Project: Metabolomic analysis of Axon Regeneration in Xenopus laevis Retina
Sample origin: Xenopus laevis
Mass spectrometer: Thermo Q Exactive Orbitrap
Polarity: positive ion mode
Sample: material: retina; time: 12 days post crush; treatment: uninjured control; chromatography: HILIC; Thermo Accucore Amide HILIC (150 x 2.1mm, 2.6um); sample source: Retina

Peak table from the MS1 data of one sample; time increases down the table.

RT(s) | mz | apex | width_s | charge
765 | 111.0919 | 5.2e5 | 4 | -
765 | 353.1446 | 4.6e5 | 4 | 1
765 | 313.1979 | 4.4e5 | 4 | 1
765 | 95.0608 | 4.1e5 | 4 | -
765 | 106.0459 | 3.9e5 | 4 | -
765 | 331.2084 | 3.6e5 | 4 | 1
765 | 144.9820 | 3.3e5 | 6 | -
765 | 97.0764 | 3.1e5 | 4 | -
765 | 103.0950 | 3.0e5 | 4 | -
765 | 100.1124 | 2.9e5 | 4 | -
765 | 87.1003 | 2.8e5 | 4 | -
765 | 196.2057 | 2.5e5 | 4 | 1
765 | 125.1073 | 2.4e5 | 4 | -
765 | 261.1304 | 2.4e5 | 4 | -
765 | 255.1562 | 2.3e5 | 4 | -
765 | 308.2425 | 2.3e5 | 4 | 1
765 | 118.1227 | 2.0e5 | 4 | -
765 | 130.1590 | 1.9e5 | 4 | -
765 | 305.1564 | 1.8e5 | 4 | -
765 | 81.0453 | 1.8e5 | 4 | -
765 | 119.1180 | 1.7e5 | 4 | -
765 | 305.3026 | 1.7e5 | 4 | 1
765 | 226.9511 | 1.7e5 | 4 | -
765 | 279.0834 | 1.6e5 | 4 | -
765 | 283.3183 | 1.6e5 | 4 | 1
765 | 114.1279 | 1.6e5 | 4 | -
765 | 90.0918 | 1.5e5 | 4 | -
765 | 167.1541 | 1.5e5 | 4 | -
765 | 268.2113 | 1.5e5 | 4 | -
765 | 576.4096 | 1.5e5 | 4 | -
770 | 217.1045 | 1.4e6 | 4 | 1
770 | 111.0919 | 1.4e6 | 4 | -
770 | 79.9903 | 1.3e6 | 3 | -
770 | 146.1175 | 1.3e6 | 4 | 1
770 | 353.1449 | 1.1e6 | 4 | 1
770 | 103.0951 | 1.1e6 | 4 | -
770 | 95.0608 | 1.0e6 | 4 | -
770 | 313.1981 | 1.0e6 | 4 | 1
770 | 87.1003 | 1.0e6 | 4 | -
770 | 97.0765 | 9.6e5 | 4 | -
770 | 203.1753 | 9.4e5 | 4 | 1
770 | 337.1459 | 9.3e5 | 4 | 1
770 | 300.3257 | 9.1e5 | 4 | 1
770 | 215.1252 | 8.9e5 | 4 | 1
770 | 100.1125 | 8.5e5 | 4 | -
770 | 277.1137 | 7.8e5 | 4 | 1
770 | 331.2086 | 7.8e5 | 4 | 1
770 | 255.1564 | 7.6e5 | 4 | 1
770 | 196.2058 | 7.3e5 | 4 | 1
770 | 125.1074 | 6.8e5 | 4 | 1
770 | 144.9820 | 6.7e5 | 4 | -
770 | 360.3619 | 6.6e5 | 4 | 1
770 | 119.1181 | 6.5e5 | 4 | -
770 | 118.1228 | 6.2e5 | 4 | -
770 | 261.1306 | 6.2e5 | 4 | -
770 | 182.1902 | 5.8e5 | 4 | 1
770 | 104.1092 | 5.5e5 | 9 | -
770 | 81.0453 | 5.5e5 | 4 | -
770 | 130.1591 | 5.3e5 | 4 | 1
770 | 90.0918 | 4.9e5 | 4 | -
770 | 296.2944 | 4.9e5 | 4 | 1
770 | 114.1280 | 4.8e5 | 5 | 1
770 | 222.1698 | 4.7e5 | 4 | -
770 | 296.2428 | 4.7e5 | 4 | 1
770 | 305.1567 | 4.6e5 | 4 | 1
770 | 132.1019 | 4.5e5 | 4 | -
770 | 250.2010 | 4.4e5 | 4 | -
770 | 240.1802 | 4.4e5 | 4 | -
770 | 308.2428 | 4.3e5 | 4 | 1
770 | 146.9802 | 4.0e5 | 4 | 1
770 | 114.1109 | 4.0e5 | 4 | -
770 | 167.1542 | 3.7e5 | 4 | -
770 | 123.0792 | 3.7e5 | 4 | -
770 | 251.1850 | 3.7e5 | 4 | -
770 | 116.1072 | 3.6e5 | 4 | -
770 | 85.0766 | 3.6e5 | 5 | -
770 | 532.3838 | 3.6e5 | 4 | 1
770 | 268.2115 | 3.5e5 | 4 | -
770 | 127.1231 | 3.4e5 | 4 | -
770 | 493.3130 | 3.3e5 | 5 | -
770 | 576.4098 | 3.3e5 | 4 | 1
770 | 226.9512 | 3.1e5 | 5 | -
770 | 620.4362 | 3.0e5 | 4 | 1
770 | 349.1828 | 3.0e5 | 4 | -
770 | 371.0918 | 2.9e5 | 4 | 1
770 | 346.3100 | 2.9e5 | 4 | 1
770 | 101.1078 | 2.8e5 | 4 | -
770 | 106.0866 | 2.8e5 | 4 | -
770 | 318.2918 | 2.8e5 | 4 | 1
770 | 212.1490 | 2.8e5 | 4 | -
770 | 155.1444 | 2.8e5 | 5 | -
770 | 278.0667 | 2.7e5 | 7 | 2
770 | 193.1335 | 2.7e5 | 4 | -
770 | 139.1229 | 2.7e5 | 4 | -
770 | 664.4624 | 2.7e5 | 4 | 1
770 | 336.2739 | 2.6e5 | 4 | -
770 | 341.2657 | 2.5e5 | 5 | -
770 | 108.0578 | 2.5e5 | 5 | -
770 | 270.2788 | 2.4e5 | 5 | 1
770 | 312.2893 | 2.4e5 | 4 | 1
770 | 280.2995 | 2.4e5 | 4 | 1
770 | 387.0867 | 2.2e5 | 4 | -
770 | 99.0921 | 2.2e5 | 5 | -
770 | 330.3150 | 2.1e5 | 5 | -
770 | 300.2013 | 2.1e5 | 4 | -
770 | 449.2867 | 2.1e5 | 4 | -
770 | 94.0656 | 2.1e5 | 6 | -
770 | 318.2787 | 2.0e5 | 5 | -
770 | 355.2815 | 2.0e5 | 4 | -
770 | 75.0941 | 2.0e5 | 4 | -
770 | 271.1513 | 2.0e5 | 4 | -
770 | 141.1385 | 2.0e5 | 4 | -
770 | 173.0784 | 1.9e5 | 4 | -
770 | 388.2535 | 1.9e5 | 4 | -
770 | 425.2868 | 1.9e5 | 4 | 1
770 | 141.1021 | 1.9e5 | 4 | -
770 | 537.3392 | 1.9e5 | 4 | 1
770 | 488.3576 | 1.9e5 | 4 | -
770 | 210.1334 | 1.9e5 | 4 | -
770 | 342.1013 | 1.8e5 | 4 | -
770 | 208.0392 | 1.8e5 | 6 | -
770 | 302.2838 | 1.8e5 | 4 | 1
770 | 495.0902 | 1.8e5 | 4 | -
770 | 254.2839 | 1.8e5 | 5 | -
770 | 314.3049 | 1.7e5 | 5 | -
770 | 87.0922 | 1.7e5 | 4 | -
770 | 158.1539 | 1.7e5 | 5 | -
770 | 344.2275 | 1.7e5 | 4 | -
770 | 158.9640 | 1.7e5 | 5 | -
770 | 326.2533 | 1.6e5 | 4 | -
770 | 393.2088 | 1.6e5 | 4 | -
770 | 597.3393 | 1.6e5 | 5 | 1
770 | 259.1514 | 1.5e5 | 6 | -
770 | 108.0811 | 1.5e5 | 6 | -
770 | 511.0851 | 1.5e5 | 4 | -
770 | 228.2684 | 1.5e5 | 5 | -
770 | 270.3151 | 1.5e5 | 4 | -
770 | 168.1131 | 1.5e5 | 5 | -
770 | 178.1225 | 1.4e5 | 6 | -
770 | 708.4884 | 1.4e5 | 5 | 1
770 | 153.1385 | 1.4e5 | 5 | -
770 | 625.3914 | 1.4e5 | 4 | 1
770 | 350.1664 | 1.4e5 | 7 | -
770 | 405.0528 | 1.4e5 | 5 | -
770 | 294.9386 | 1.4e5 | 4 | -
770 | 155.1541 | 1.4e5 | 6 | -
770 | 405.2605 | 1.4e5 | 6 | -
770 | 329.1929 | 1.4e5 | 5 | -
770 | 327.2501 | 1.3e5 | 7 | -
770 | 581.3656 | 1.3e5 | 5 | 1
770 | 106.0654 | 1.3e5 | 5 | -
770 | 350.3260 | 1.3e5 | 4 | -
770 | 342.3361 | 1.3e5 | 5 | -
776 | 74.0970 | 6.4e5 | 6 | -
779 | 88.1125 | 1.3e6 | 3 | 1
779 | 87.1003 | 2.4e5 | 3 | -
779 | 103.0950 | 2.3e5 | 3 | -
779 | 95.0608 | 2.2e5 | 3 | -
779 | 360.3617 | 1.8e5 | 4 | 1
779 | 74.0719 | 1.4e5 | 3 | -
780 | 352.1818 | 1.6e6 | 3 | 1
780 | 273.1667 | 1.4e6 | 3 | 1
780 | 332.3305 | 8.7e5 | 4 | 1
780 | 83.0609 | 8.6e5 | 3 | 1
780 | 324.1506 | 8.0e5 | 3 | 1
780 | 102.1280 | 7.8e5 | 3 | 1
780 | 298.3099 | 7.6e5 | 4 | 1
780 | 263.0884 | 6.5e5 | 4 | 1
780 | 304.2993 | 6.4e5 | 3 | 1
780 | 217.1044 | 6.4e5 | 3 | 1
780 | 256.2994 | 5.9e5 | 4 | 1
780 | 282.3150 | 5.7e5 | 4 | 1
780 | 75.1004 | 5.6e5 | 3 | -
780 | 215.1251 | 5.3e5 | 4 | 1
780 | 337.1457 | 5.1e5 | 3 | 1
780 | 313.1979 | 4.8e5 | 3 | 1
780 | 146.1174 | 4.6e5 | 3 | -
780 | 353.1446 | 4.2e5 | 4 | 1
780 | 111.0919 | 4.0e5 | 3 | -
780 | 255.1562 | 3.9e5 | 3 | -
780 | 300.3255 | 3.7e5 | 3 | 1
780 | 79.9903 | 3.6e5 | 3 | -
780 | 331.2085 | 3.1e5 | 3 | 1
780 | 277.1136 | 3.1e5 | 4 | 1
780 | 203.1751 | 2.9e5 | 4 | 1
780 | 261.1304 | 2.8e5 | 3 | 1
780 | 196.2057 | 2.5e5 | 3 | -
780 | 125.1073 | 2.4e5 | 3 | -
780 | 305.1565 | 2.3e5 | 3 | 1
780 | 118.1228 | 2.3e5 | 3 | -
780 | 97.0764 | 2.1e5 | 3 | -
780 | 130.1590 | 2.0e5 | 3 | -
780 | 100.1124 | 2.0e5 | 3 | -
780 | 182.1901 | 2.0e5 | 3 | 1
780 | 106.0459 | 2.0e5 | 3 | -
780 | 132.1018 | 1.9e5 | 4 | -
780 | 250.2008 | 1.8e5 | 4 | 1
780 | 119.1180 | 1.8e5 | 4 | -
780 | 296.2942 | 1.7e5 | 4 | 1
780 | 296.2426 | 1.6e5 | 4 | 1
